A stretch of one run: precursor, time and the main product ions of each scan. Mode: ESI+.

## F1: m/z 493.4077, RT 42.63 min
peak_mz, Relative
345.1712, 2
361.1655, 2
401.3137, 2
403.2955, 4
411.3555, 3
418.9995, 4
429.6630, 5
433.4907, 7
447.3657, 12
448.4236, 100
451.2862, 2
457.3356, 5
475.4364, 28
476.4220, 4

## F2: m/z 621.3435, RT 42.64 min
peak_mz, Relative
161.0956, 2
225.0669, 13
229.0981, 8
239.0824, 11
281.1292, 3
285.1607, 2
295.1450, 1
337.1920, 7
351.2070, 1
415.1786, 23
433.1523, 2
509.1841, 1
565.2865, 2
621.3468, 100

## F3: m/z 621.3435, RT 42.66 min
peak_mz, Relative
161.0951, 4
173.0253, 3
224.9877, 15
229.0370, 9
239.0147, 15
281.1093, 4
295.0754, 3
337.1591, 15
351.2011, 3
415.1493, 100
433.1748, 3
509.2484, 3
565.3480, 20

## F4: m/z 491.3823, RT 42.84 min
peak_mz, Relative
209.1642, 7
313.1981, 6
350.3700, 22
351.6825, 7
389.2479, 6
390.2727, 6
408.4288, 7
431.3484, 7
433.4110, 6
445.7166, 5
446.4547, 20
455.7773, 9
473.4690, 100
474.4293, 62

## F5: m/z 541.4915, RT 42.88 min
peak_mz, Relative
201.1297, 28
293.2202, 12
339.2077, 11
368.3087, 34
439.1131, 16
469.3641, 17
481.3979, 40
483.3077, 15
485.2746, 15
496.5530, 56
511.7766, 13
513.4449, 13
523.2759, 100
524.3258, 99

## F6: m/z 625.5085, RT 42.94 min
peak_mz, Relative
147.0771, 35
157.0632, 29
171.0212, 37
173.0193, 37
175.1144, 22
202.1700, 26
223.2017, 29
267.2234, 49
313.3374, 45
314.2663, 100
315.3118, 35
341.2451, 89
368.1369, 63
369.2401, 72

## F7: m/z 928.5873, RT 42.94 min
peak_mz, Relative
95.0854, 2
131.0852, 2
268.9790, 3
286.9895, 100
287.9927, 16
304.9999, 4
313.2729, 3
623.5013, 21

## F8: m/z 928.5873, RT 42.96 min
peak_mz, Relative
286.9446, 61
287.9581, 9
623.5454, 100
624.2538, 3
663.5310, 3
664.5430, 7
672.2968, 3
883.5841, 6

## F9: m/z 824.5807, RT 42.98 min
peak_mz, Relative
183.9919, 80
227.1786, 2
255.3018, 2
392.3883, 3
522.3858, 2
540.5969, 2
641.5781, 3
665.6230, 6
683.4628, 13
765.5186, 11
788.6237, 3
806.5798, 100

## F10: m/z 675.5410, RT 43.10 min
peak_mz, Relative
184.0123, 100
273.1554, 3
341.1678, 3
376.1953, 5
490.4551, 4
501.3756, 3
509.5665, 4
513.7986, 3
524.3822, 4
603.5013, 3
613.5564, 3
657.6778, 33
658.6059, 6
675.5507, 96

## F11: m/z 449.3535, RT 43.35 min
peak_mz, Relative
99.0462, 17
141.0812, 72
142.0943, 65
143.1179, 14
289.1887, 23
290.1768, 44
291.2165, 71
307.1835, 21
308.1562, 84
309.1732, 100
377.3712, 21
404.1884, 14
431.4149, 46
433.1667, 11

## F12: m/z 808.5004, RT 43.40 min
peak_mz, Relative
183.9700, 13
385.3169, 4
623.5077, 100
666.7156, 3
667.5265, 25
710.5813, 6
790.6361, 3

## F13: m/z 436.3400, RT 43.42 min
peak_mz, Relative
98.9840, 100
100.9876, 5
130.0053, 3
149.0228, 14
154.1222, 37
155.1256, 18
171.1489, 31
172.1523, 19
172.1704, 6
210.9494, 12
212.9458, 9
227.1940, 3
251.0455, 8
381.8819, 3

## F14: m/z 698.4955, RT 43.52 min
peak_mz, Relative
227.1921, 56
331.1801, 19
353.0920, 30
449.0463, 37
466.2132, 22
552.5358, 55
600.6546, 56
639.3862, 19
640.3638, 49
642.2777, 26
653.4875, 100
664.5275, 81
679.6994, 44
680.8096, 32

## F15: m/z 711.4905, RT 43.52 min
peak_mz, Relative
95.0850, 3
119.0851, 11
250.2518, 8
251.2555, 11
262.2522, 90
263.2556, 100
264.2583, 36
265.2729, 6
280.2622, 7
281.2654, 9
348.2617, 3
530.5226, 4
532.5335, 6
548.5323, 4

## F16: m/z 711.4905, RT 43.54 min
peak_mz, Relative
262.2699, 27
263.2571, 76
264.3337, 27
400.3038, 10
518.4675, 10
528.5249, 20
529.5845, 39
530.4911, 100
531.6085, 62
533.4597, 12
546.5755, 15
547.7606, 19
548.6276, 17
656.3701, 12

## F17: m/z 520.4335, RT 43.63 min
peak_mz, Relative
267.9983, 17
313.2358, 17
386.2891, 16
405.3069, 24
451.1892, 16
460.3693, 19
462.6500, 35
476.1497, 14
479.3666, 13
487.3065, 32
502.5035, 66
503.3938, 87
504.1477, 15
520.4265, 100

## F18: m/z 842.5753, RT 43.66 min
peak_mz, Relative
184.1341, 10
486.1517, 3
506.3715, 2
524.4242, 6
622.4425, 100
636.9486, 2
648.4600, 7
657.7236, 3
662.4467, 36
701.3663, 3
784.4998, 3
806.6864, 20
824.5659, 47
825.9591, 6

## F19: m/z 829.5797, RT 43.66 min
peak_mz, Relative
95.0853, 3
110.0210, 5
120.9657, 28
164.0079, 12
184.0725, 5
207.9974, 100
219.1736, 19
220.1768, 10
623.5015, 18
645.4835, 33
649.5191, 4
671.4991, 39
689.5085, 13
769.4710, 5

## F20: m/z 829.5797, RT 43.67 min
peak_mz, Relative
207.9036, 13
219.1286, 3
402.3232, 2
623.4648, 11
645.5054, 76
689.4622, 5
732.6090, 10
743.4666, 38
787.6664, 3
812.5410, 100
813.3666, 3

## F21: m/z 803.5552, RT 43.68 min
peak_mz, Relative
183.9257, 5
203.0900, 7
219.1170, 100
220.0746, 86
221.1094, 30
562.2796, 4
617.2606, 4
662.6472, 8
730.5107, 17
740.6818, 4
760.4653, 17
784.9480, 6
785.8325, 41
786.6188, 94

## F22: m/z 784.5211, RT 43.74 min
peak_mz, Relative
163.1101, 4
184.0727, 100
185.0777, 4
203.1420, 11
204.1469, 3
219.1736, 34
220.1772, 18
260.1632, 7
261.1679, 5
346.1717, 4
347.1813, 4
437.3371, 5
686.4271, 24
706.0405, 3

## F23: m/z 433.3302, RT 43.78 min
peak_mz, Relative
98.9840, 100
149.0230, 11
170.0959, 12
208.0694, 36
208.9524, 21
210.9495, 29
212.9463, 3
226.2525, 4
292.2989, 8
320.9185, 6
322.9152, 5
349.2488, 3
350.2411, 66
416.2885, 63

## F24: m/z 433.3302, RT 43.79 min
peak_mz, Relative
141.1303, 26
170.0486, 21
171.1251, 16
206.0950, 29
208.0970, 26
213.1141, 41
215.0619, 18
254.8465, 32
275.1323, 32
289.1597, 18
321.0201, 18
342.9290, 16
350.1408, 98
416.2832, 100

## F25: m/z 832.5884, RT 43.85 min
peak_mz, Relative
110.0211, 3
120.9659, 16
124.9996, 6
184.0729, 100
207.9975, 28
209.0016, 3
210.0019, 3
219.1738, 7
220.1770, 7
221.1799, 3
647.4902, 3

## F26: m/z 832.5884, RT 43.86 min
peak_mz, Relative
184.0860, 14
208.0380, 11
219.1504, 9
220.0861, 13
221.1678, 6
625.5269, 13
645.5723, 6
646.5293, 11
647.5461, 100
691.6215, 7
734.6400, 8
744.5490, 11
745.5298, 41
814.5729, 55

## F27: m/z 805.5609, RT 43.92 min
peak_mz, Relative
152.0062, 29
184.0741, 3
219.1736, 18
241.1551, 20
370.1725, 100
588.3393, 64
787.2396, 2

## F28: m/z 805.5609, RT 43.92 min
peak_mz, Relative
241.1588, 7
370.1619, 49
588.3678, 100
787.6080, 2

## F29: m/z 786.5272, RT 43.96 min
peak_mz, Relative
184.0073, 100
356.1448, 8
364.2325, 11
566.4333, 7
645.6188, 17
649.8835, 10
663.6068, 7
676.4532, 8
699.6047, 6
729.8961, 9
730.8304, 7
742.5529, 9
759.5406, 10
768.6635, 45

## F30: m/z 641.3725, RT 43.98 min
peak_mz, Relative
171.1433, 12
194.9351, 81
341.2226, 26
365.2854, 22
395.2940, 28
506.3019, 14
517.5403, 19
567.4921, 10
577.5480, 32
578.5368, 100
581.2685, 12
585.3517, 11
596.4589, 28
623.8653, 32

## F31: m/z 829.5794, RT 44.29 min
peak_mz, Relative
184.1090, 11
203.1117, 17
219.1121, 100
645.4758, 2
728.6023, 2
811.6886, 6
812.5835, 3

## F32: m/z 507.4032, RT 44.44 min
peak_mz, Relative
269.2300, 51
279.4874, 10
423.6490, 54
489.4913, 100

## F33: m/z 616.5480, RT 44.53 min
peak_mz, Relative
183.9549, 9
255.0891, 4
264.2891, 100
331.2411, 4
335.2805, 3
503.4647, 6
598.4673, 7

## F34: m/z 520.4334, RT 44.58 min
peak_mz, Relative
140.0739, 10
282.1278, 22
448.3858, 2
502.4456, 12
503.3787, 7
504.1582, 28
520.4288, 100

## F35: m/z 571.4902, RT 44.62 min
peak_mz, Relative
234.2002, 19
259.1691, 22
299.3529, 69
315.3547, 100
366.0641, 13
386.2965, 65
463.5163, 35
511.2320, 40
517.4452, 48
543.3661, 31
553.7853, 18
555.8887, 18

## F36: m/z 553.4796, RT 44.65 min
peak_mz, Relative
409.4161, 7
463.3652, 11
481.4361, 100
535.4718, 49

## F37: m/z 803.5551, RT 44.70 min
peak_mz, Relative
184.0288, 100
220.2026, 18
341.1518, 13
342.3666, 11
458.2740, 16
619.1665, 11
649.5101, 34
660.6459, 14
662.6249, 49
730.5909, 11
744.3383, 16
760.4709, 38
785.6315, 74
786.6821, 22

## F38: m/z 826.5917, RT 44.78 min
peak_mz, Relative
408.2773, 28
435.4037, 16
463.3562, 8
497.4894, 6
514.3639, 6
520.1810, 12
542.3130, 29
571.7168, 4
646.5220, 17
682.7712, 9
684.7065, 15
740.6566, 7
764.5012, 13
808.4927, 100

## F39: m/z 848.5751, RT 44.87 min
peak_mz, Relative
184.0295, 13
508.3018, 4
522.4490, 22
536.7888, 3
548.4868, 2
570.2909, 6
663.5156, 7
665.5881, 13
750.7472, 5
789.5779, 63
805.6179, 9
816.6167, 10
830.6833, 100
831.5586, 7

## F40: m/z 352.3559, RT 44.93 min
peak_mz, Relative
139.1131, 5
149.0416, 5
279.3348, 25
283.3066, 8
299.3329, 100
335.1364, 7

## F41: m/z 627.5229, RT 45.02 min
peak_mz, Relative
203.0959, 3
269.2394, 5
270.1412, 8
271.1422, 4
321.2998, 2
339.2450, 51
340.2653, 100
341.2571, 64
564.5483, 6
582.4977, 2
609.7745, 3

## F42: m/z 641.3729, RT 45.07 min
peak_mz, Relative
187.1005, 14
241.1070, 9
265.1974, 17
283.2486, 30
301.2826, 10
319.2496, 21
341.3303, 100
341.9538, 10
501.3175, 11
575.5436, 54
578.7335, 37
595.5394, 8
605.6375, 10
626.2454, 11

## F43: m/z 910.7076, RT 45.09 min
peak_mz, Relative
283.0533, 25
283.9792, 10
285.0316, 15
626.6194, 8
627.5518, 7
628.6615, 17
648.5930, 44
649.5794, 25
650.4861, 100
723.6770, 7
725.6547, 58
812.6757, 7
823.5366, 7
892.7683, 12

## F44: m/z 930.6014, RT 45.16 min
peak_mz, Relative
286.9435, 27
287.9510, 3
625.5391, 100
626.3345, 3
843.5270, 4
885.5787, 3
930.5946, 14

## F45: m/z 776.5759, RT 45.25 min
peak_mz, Relative
183.9435, 100
282.1629, 3
293.0718, 4
354.2300, 4
419.0524, 7
496.3004, 12
508.5019, 4
596.3643, 3
634.5298, 3
635.6559, 23
636.2939, 4
650.5457, 5
744.6729, 5
758.7008, 88

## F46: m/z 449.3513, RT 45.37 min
peak_mz, Relative
85.0617, 7
86.0889, 4
99.1175, 19
141.1184, 42
142.0820, 36
143.1327, 11
148.9998, 4
289.1863, 30
290.1287, 62
291.1277, 100
307.2475, 4
308.2308, 9
309.2365, 19
431.4538, 9

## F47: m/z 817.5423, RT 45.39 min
peak_mz, Relative
219.0349, 83
526.3499, 10
576.3610, 22
600.3210, 4
631.3662, 5
632.4931, 14
688.3981, 34
737.9431, 3
742.6652, 3
744.4459, 100
745.7032, 4
782.6398, 2

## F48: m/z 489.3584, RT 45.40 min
peak_mz, Relative
170.0910, 2
179.0210, 2
206.0406, 5
208.0603, 6
220.0469, 3
350.3051, 41
351.3716, 2
388.3558, 7
406.2339, 30
436.3910, 2
471.3666, 62
472.3263, 100
473.3201, 12
489.3629, 30

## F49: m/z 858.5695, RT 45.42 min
peak_mz, Relative
101.9848, 7
120.9658, 20
184.0729, 75
207.9974, 100
210.0028, 9
472.3271, 8
568.7077, 6
626.4972, 7
651.5372, 11
666.0208, 6
673.5103, 37
775.2844, 10
798.3098, 6
841.3298, 8

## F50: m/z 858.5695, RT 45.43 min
peak_mz, Relative
441.7997, 5
455.2969, 7
600.6509, 5
639.6924, 6
651.7476, 9
671.5924, 8
673.5436, 100
717.4435, 7
744.7537, 7
767.7015, 8
771.5703, 19
795.6704, 24
840.9481, 11
841.9590, 8

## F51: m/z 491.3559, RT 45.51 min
peak_mz, Relative
165.0490, 9
171.1377, 4
210.1154, 6
222.2341, 2
268.3192, 5
352.4378, 4
390.3312, 9
402.7162, 18
408.2720, 39
445.5277, 15
455.3411, 10
472.3928, 10
473.5046, 100
474.4740, 67

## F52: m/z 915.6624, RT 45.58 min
peak_mz, Relative
265.9125, 18
438.2574, 10
469.3362, 100
561.2765, 9
579.2225, 7
624.4243, 19
652.3496, 14
673.5492, 21
674.6185, 25
841.8196, 18
851.3929, 8
855.6949, 10
857.6625, 23
898.5315, 8

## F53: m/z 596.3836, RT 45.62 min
peak_mz, Relative
383.1398, 9
439.2026, 100
495.2647, 63
551.3277, 12

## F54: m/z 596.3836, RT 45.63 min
peak_mz, Relative
283.2701, 4
285.2368, 8
314.8666, 13
341.9540, 6
487.7475, 4
503.2872, 5
551.2985, 100
577.7914, 5
579.2383, 15

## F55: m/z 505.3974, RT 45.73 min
peak_mz, Relative
171.1819, 5
189.1091, 5
252.2605, 13
305.3678, 6
349.4006, 8
442.1618, 17
446.3142, 7
459.4833, 16
460.4222, 100
461.4917, 4
477.7190, 28
487.4514, 90
488.5439, 77
489.2772, 7

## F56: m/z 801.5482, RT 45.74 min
peak_mz, Relative
183.9142, 40
376.4259, 14
447.5417, 7
533.3594, 18
563.2666, 27
703.6268, 74
742.7340, 31
769.9495, 100
783.9181, 15

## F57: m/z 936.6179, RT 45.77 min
peak_mz, Relative
645.4640, 24
713.5020, 21
749.6826, 17
751.4565, 14
795.6050, 14
844.6075, 18
849.6650, 14
877.6172, 28
878.6248, 34
893.0179, 37
900.7493, 27
909.6490, 16
918.7487, 100
919.6891, 49

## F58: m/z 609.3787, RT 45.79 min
peak_mz, Relative
269.2217, 9
277.2329, 13
370.2455, 12
371.0275, 19
436.3372, 7
467.5166, 9
476.3182, 8
479.5768, 12
535.5146, 19
551.6204, 15
553.4955, 100
591.6318, 46
592.5558, 8
594.0944, 9

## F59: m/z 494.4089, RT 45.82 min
peak_mz, Relative
195.9355, 6
210.1751, 15
341.2111, 6
391.4305, 5
404.3556, 10
410.3422, 16
424.2859, 9
434.2746, 8
436.5029, 10
439.2364, 48
448.3761, 26
449.3743, 100
476.4421, 95
477.3841, 73

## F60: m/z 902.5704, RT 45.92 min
peak_mz, Relative
227.2098, 13
228.2033, 4
623.6221, 5
636.5759, 4
717.4797, 4
718.6189, 8
719.6556, 32
726.5353, 6
815.6599, 5
841.6350, 5
842.6970, 22
843.5234, 100
844.6661, 4
846.1394, 5

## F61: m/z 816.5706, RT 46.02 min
peak_mz, Relative
198.9808, 20
396.3763, 7
437.3697, 3
512.5472, 7
538.2626, 3
548.3271, 3
559.2614, 6
560.3154, 5
599.5919, 14
640.9061, 8
675.6561, 10
729.4156, 4
770.5323, 4
816.5718, 100

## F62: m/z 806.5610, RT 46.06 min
peak_mz, Relative
184.0132, 76
184.9720, 16
185.9682, 8
341.3263, 5
370.2082, 5
517.4982, 3
588.4113, 10
621.6228, 6
665.5353, 100
708.6362, 3
719.6235, 5
745.5582, 3
788.5776, 26
797.9753, 6

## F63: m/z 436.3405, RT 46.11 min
peak_mz, Relative
100.0180, 5
137.1665, 6
212.9709, 9
323.0479, 30
323.8969, 20
324.9337, 5
326.0304, 5
344.3821, 8
364.2527, 10
373.3705, 11
381.7840, 5
391.3365, 100
418.3964, 8
419.2322, 10

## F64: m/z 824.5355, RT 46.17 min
peak_mz, Relative
184.0359, 70
207.2512, 12
388.0016, 10
413.3320, 19
498.4023, 9
504.4898, 22
552.2965, 26
576.5190, 7
606.5240, 8
641.5339, 15
662.6935, 13
683.4120, 6
765.6879, 8
806.6499, 100

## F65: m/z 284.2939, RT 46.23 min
peak_mz, Relative
97.1217, 4
102.1017, 5
114.1251, 4
115.1180, 4
128.1570, 6
171.2147, 5
178.2299, 4
185.2060, 4
192.1793, 5
247.2679, 3
248.2500, 52
249.2895, 15
266.2150, 100
267.2992, 25

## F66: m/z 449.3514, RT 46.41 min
peak_mz, Relative
85.0890, 9
99.0873, 12
100.1182, 7
141.0896, 38
142.0268, 41
143.0958, 7
289.0281, 38
290.0872, 100
291.1109, 83
308.1986, 13
309.1547, 28
313.3225, 9
431.3755, 21
449.3550, 32

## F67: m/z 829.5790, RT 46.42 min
peak_mz, Relative
120.9658, 17
146.9813, 17
178.9708, 61
184.0728, 90
185.0757, 9
219.1735, 100
222.0123, 10
646.4792, 35
651.5338, 22
670.4883, 39
673.5152, 44
688.4963, 42
742.4464, 62
786.4859, 12

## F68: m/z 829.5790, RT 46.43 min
peak_mz, Relative
544.3400, 11
545.2965, 8
645.5560, 8
651.4677, 8
673.5873, 100
688.4355, 14
741.7516, 20
742.5137, 59
768.4834, 19
769.8612, 22
770.5117, 67
786.5497, 28
811.5743, 67
820.2356, 9

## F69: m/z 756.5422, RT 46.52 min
peak_mz, Relative
184.0211, 100
184.9586, 13
186.1475, 8
305.2012, 4
446.3572, 3
646.6046, 3
692.9066, 8
696.6976, 3
697.5879, 8
698.5282, 7
707.7072, 4
710.8842, 8
712.2909, 5
715.3240, 4

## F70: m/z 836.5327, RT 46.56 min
peak_mz, Relative
184.1114, 3
649.5782, 3
650.6297, 10
651.5284, 100
652.4128, 2
653.3247, 2
738.6028, 12
749.5367, 22
750.3970, 2
752.1931, 2
776.9202, 3

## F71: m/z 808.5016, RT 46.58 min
peak_mz, Relative
184.0899, 13
207.9861, 14
370.2323, 35
371.2577, 14
589.3722, 27
590.5065, 36
601.5356, 23
623.6511, 58
667.5557, 100
710.5713, 33
721.5448, 31
749.3654, 12
765.5457, 90
790.6235, 67

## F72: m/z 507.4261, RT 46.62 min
peak_mz, Relative
225.0535, 2
251.2506, 2
253.2026, 2
319.1513, 2
435.4319, 16
447.4599, 2
461.4318, 12
462.4579, 100
471.4962, 7
475.4029, 5
477.3785, 2
489.3207, 21
490.0523, 2

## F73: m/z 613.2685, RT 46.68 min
peak_mz, Relative
147.0327, 43
205.2082, 57
430.2701, 21
517.6146, 34
529.5615, 18
547.6126, 49
549.6433, 22
594.7086, 56
595.4178, 57
596.3655, 100

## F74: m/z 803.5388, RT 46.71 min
peak_mz, Relative
184.0336, 44
185.0317, 11
385.1935, 37
386.2553, 24
418.3058, 83
419.2523, 81
463.2896, 16
492.4089, 15
662.5763, 18
705.5328, 21
744.5427, 28
760.6056, 34
785.5465, 100
786.2815, 23

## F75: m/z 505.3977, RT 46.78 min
peak_mz, Relative
235.0855, 8
253.2598, 10
269.3183, 6
279.3280, 7
325.1884, 7
365.3692, 8
390.2849, 7
396.4266, 12
459.4469, 21
460.3568, 100
462.4731, 6
473.3585, 52
487.5283, 40
488.4472, 38

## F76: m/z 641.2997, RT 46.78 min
peak_mz, Relative
283.2935, 15
401.4572, 13
423.1989, 18
439.6501, 4
527.4821, 29
529.5330, 51
536.6351, 12
577.8276, 18
581.2579, 19
583.7751, 23
613.2831, 27
623.5757, 100
624.5552, 9

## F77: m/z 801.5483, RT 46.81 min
peak_mz, Relative
219.1135, 62
399.2661, 42
451.0386, 35
478.9669, 30
503.6109, 53
533.2567, 37
671.3718, 37
676.4662, 42
703.7087, 42
742.4861, 73
758.4429, 60
783.6294, 100
784.3197, 83
792.5959, 31

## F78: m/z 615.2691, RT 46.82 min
peak_mz, Relative
239.1776, 24
240.2055, 10
241.2084, 9
340.0544, 6
341.0284, 3
341.9895, 11
570.3490, 4
597.4085, 15
598.2068, 100

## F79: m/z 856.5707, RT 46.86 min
peak_mz, Relative
183.9980, 100
185.0146, 23
186.0688, 8
207.8878, 10
527.4318, 2
569.4730, 3
570.4106, 2
649.5850, 17
671.5311, 70
689.6702, 3
758.6129, 8
768.6685, 3
769.4900, 37

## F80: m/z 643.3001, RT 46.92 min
peak_mz, Relative
209.1207, 27
287.3179, 38
289.1520, 52
351.2143, 21
371.1915, 26
396.3888, 22
397.0327, 25
537.8712, 20
541.3075, 84
566.3949, 42
569.6310, 39
608.5665, 41
625.3875, 100
626.4750, 33

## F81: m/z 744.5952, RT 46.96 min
peak_mz, Relative
94.0572, 7
146.9807, 14
184.0728, 57
231.8690, 8
288.7911, 8
301.3328, 8
452.0005, 7
539.0649, 16
560.4987, 11
561.5041, 100
564.1938, 9
603.5378, 19
653.9500, 9
685.4987, 34

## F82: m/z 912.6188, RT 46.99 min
peak_mz, Relative
287.0436, 13
297.2189, 17
577.5797, 86
727.6725, 93
729.5430, 51
758.6947, 14
773.6575, 17
815.7375, 14
825.5526, 23
826.4581, 13
827.6545, 12
853.4789, 100
854.5570, 26
867.1083, 15

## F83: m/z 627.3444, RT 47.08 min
peak_mz, Relative
266.2406, 4
268.2502, 4
269.2725, 10
270.2666, 13
339.3194, 50
340.2607, 100
341.3298, 82
342.4076, 30
343.4229, 18
350.3840, 4
512.6926, 4
529.3926, 4
564.4745, 12
610.5598, 5

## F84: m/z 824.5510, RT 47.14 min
peak_mz, Relative
184.0367, 44
342.3398, 19
392.2687, 22
465.3754, 16
605.5402, 16
638.6058, 17
639.5851, 62
665.6774, 18
683.7111, 80
687.5321, 18
726.5062, 23
765.6750, 47
788.8059, 15
806.5427, 100

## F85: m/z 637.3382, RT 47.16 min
peak_mz, Relative
311.1487, 3
319.0849, 2
327.2915, 8
337.2295, 4
367.2326, 7
375.0602, 36
376.0872, 5
385.2654, 5
417.0853, 4
431.1606, 71
432.1516, 21
525.1877, 6
581.2597, 100
582.0681, 4

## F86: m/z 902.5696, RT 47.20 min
peak_mz, Relative
387.2351, 16
574.3798, 24
611.4910, 17
664.1324, 18
684.2114, 18
717.5443, 87
730.9441, 22
815.5663, 100
816.6260, 26
841.9371, 18
843.5590, 19
857.3258, 22
884.4683, 81
886.5195, 23

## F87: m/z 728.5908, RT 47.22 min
peak_mz, Relative
264.2513, 5
265.2543, 4
535.5588, 3
536.6755, 3
546.6082, 20
547.5820, 55
548.5886, 100
549.6010, 7
550.6565, 12
564.6743, 9
565.5906, 26
566.5826, 49
710.7206, 2

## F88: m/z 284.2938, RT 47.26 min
peak_mz, Relative
164.1446, 3
170.2114, 3
178.0840, 2
184.2393, 3
185.1542, 3
199.1884, 3
213.1759, 3
247.2520, 3
248.2342, 51
249.2334, 10
265.2437, 3
266.2330, 100
267.2569, 23
284.2974, 51

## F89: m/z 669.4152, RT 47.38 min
peak_mz, Relative
340.2524, 17
341.3667, 36
373.0409, 19
413.3194, 23
475.4498, 45
557.1094, 54
579.6750, 30
588.6938, 24
607.2720, 23
613.2133, 43
624.3712, 100
637.4610, 45
650.6922, 33
651.8231, 36

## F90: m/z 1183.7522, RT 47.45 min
peak_mz, Relative
370.0429, 9
583.4141, 15
729.7160, 40
799.5330, 9
857.4728, 9
867.8127, 18
886.7859, 13
981.9900, 11
1011.4880, 12
1098.5864, 13
1139.5012, 11
1151.6101, 15
1165.7319, 37
1183.7426, 100

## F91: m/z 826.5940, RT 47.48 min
peak_mz, Relative
237.1097, 9
466.3950, 3
570.5394, 7
588.8071, 22
609.4750, 11
627.6146, 8
643.6230, 29
646.9091, 19
675.2661, 4
703.6158, 17
767.6332, 64
808.6394, 100
817.4708, 5

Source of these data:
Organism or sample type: Mus musculus
MS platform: LTQ Orbitrap Velos
Method: LC-MS/MS lipidomics, positive mode, C18 150 mm
Extract: MPLEx chloroform/methanol, lipid phase
Time: 1 days
Strain: C57BL/6J
Material: brain cortex
Treatment: West Nile virus E218A mutant
Title: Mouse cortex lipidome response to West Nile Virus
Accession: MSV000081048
